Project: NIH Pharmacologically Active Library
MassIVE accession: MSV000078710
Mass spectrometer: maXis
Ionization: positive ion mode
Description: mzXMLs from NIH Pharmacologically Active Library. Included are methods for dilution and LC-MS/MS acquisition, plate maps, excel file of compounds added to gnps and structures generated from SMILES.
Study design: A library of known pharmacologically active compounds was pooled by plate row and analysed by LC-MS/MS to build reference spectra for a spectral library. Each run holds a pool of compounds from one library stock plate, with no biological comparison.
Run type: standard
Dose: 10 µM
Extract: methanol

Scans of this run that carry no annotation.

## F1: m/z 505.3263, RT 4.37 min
(191.0113 m/z, 9)
(230.1211 m/z, 11)
(235.0719 m/z, 7)
(237.0658 m/z, 7)
(238.7389 m/z, 7)
(336.0917 m/z, 8)
(347.0125 m/z, 7)
(387.0272 m/z, 7)
(502.2544 m/z, 7)
(505.3328 m/z, 100)

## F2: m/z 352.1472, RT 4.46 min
(105.0333 m/z, 22)
(136.9734 m/z, 18)
(149.0569 m/z, 24)
(159.0411 m/z, 100)
(160.0468 m/z, 14)
(187.0813 m/z, 25)
(190.9265 m/z, 14)
(226.0456 m/z, 14)
(230.1151 m/z, 21)
(234.8558 m/z, 13)

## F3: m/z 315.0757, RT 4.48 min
(103.0546 m/z, 32)
(131.0493 m/z, 75)
(132.0564 m/z, 91)
(133.0593 m/z, 22)
(165.0711 m/z, 34)
(191.0739 m/z, 36)
(193.0881 m/z, 36)
(219.0680 m/z, 19)
(220.0748 m/z, 100)
(221.0747 m/z, 29)

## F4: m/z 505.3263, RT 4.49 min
(136.1059 m/z, 42)
(191.0970 m/z, 41)
(213.8848 m/z, 41)
(222.9679 m/z, 51)
(249.1529 m/z, 47)
(320.9704 m/z, 42)
(348.7246 m/z, 48)
(349.0369 m/z, 53)
(503.3225 m/z, 100)
(505.3266 m/z, 83)

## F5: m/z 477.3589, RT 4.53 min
(165.0202 m/z, 17)
(175.0318 m/z, 18)
(175.9203 m/z, 17)
(250.1775 m/z, 100)
(251.1779 m/z, 44)
(263.0613 m/z, 20)
(289.1414 m/z, 18)
(339.1972 m/z, 18)
(366.0465 m/z, 19)
(475.2968 m/z, 17)

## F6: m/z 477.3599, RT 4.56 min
(44.9208 m/z, 5)
(212.9256 m/z, 6)
(221.9292 m/z, 6)
(250.1765 m/z, 100)
(251.1814 m/z, 16)
(252.1373 m/z, 10)
(267.9655 m/z, 7)
(347.7111 m/z, 6)
(368.8820 m/z, 6)
(453.7856 m/z, 6)

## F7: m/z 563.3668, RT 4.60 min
(168.9939 m/z, 11)
(198.1183 m/z, 10)
(222.1213 m/z, 11)
(250.1745 m/z, 15)
(250.1965 m/z, 9)
(251.1608 m/z, 9)
(254.8734 m/z, 11)
(359.0502 m/z, 10)
(446.9247 m/z, 11)
(563.3740 m/z, 100)

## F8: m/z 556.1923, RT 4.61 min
(123.9839 m/z, 30)
(134.0261 m/z, 23)
(174.0192 m/z, 24)
(272.1874 m/z, 24)
(280.0172 m/z, 55)
(287.9307 m/z, 31)
(297.0417 m/z, 84)
(309.0449 m/z, 68)
(465.9052 m/z, 26)
(556.1993 m/z, 100)

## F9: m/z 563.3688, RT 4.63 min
(112.9600 m/z, 4)
(249.1399 m/z, 3)
(251.1212 m/z, 4)
(337.1874 m/z, 3)
(353.0226 m/z, 4)
(359.9673 m/z, 4)
(421.2176 m/z, 4)
(516.5665 m/z, 4)
(561.2980 m/z, 4)
(563.3724 m/z, 100)

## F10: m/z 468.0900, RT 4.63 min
(114.0388 m/z, 30)
(160.0423 m/z, 32)
(178.0073 m/z, 100)
(179.0001 m/z, 22)
(180.0002 m/z, 34)
(197.1949 m/z, 25)
(220.0132 m/z, 21)
(236.9648 m/z, 21)
(321.0081 m/z, 31)
(365.1594 m/z, 22)

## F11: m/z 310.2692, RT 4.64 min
(100.1077 m/z, 56)
(100.1217 m/z, 59)
(109.1042 m/z, 57)
(116.9268 m/z, 51)
(155.1060 m/z, 100)
(160.1072 m/z, 49)
(190.9811 m/z, 47)
(217.0690 m/z, 48)
(226.1140 m/z, 88)
(282.1444 m/z, 48)

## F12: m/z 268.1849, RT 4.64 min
(105.0663 m/z, 71)
(110.9782 m/z, 76)
(165.1351 m/z, 84)
(167.0744 m/z, 89)
(182.0899 m/z, 81)
(197.1153 m/z, 100)
(207.0872 m/z, 71)
(212.1270 m/z, 84)
(225.1484 m/z, 82)
(234.0752 m/z, 81)
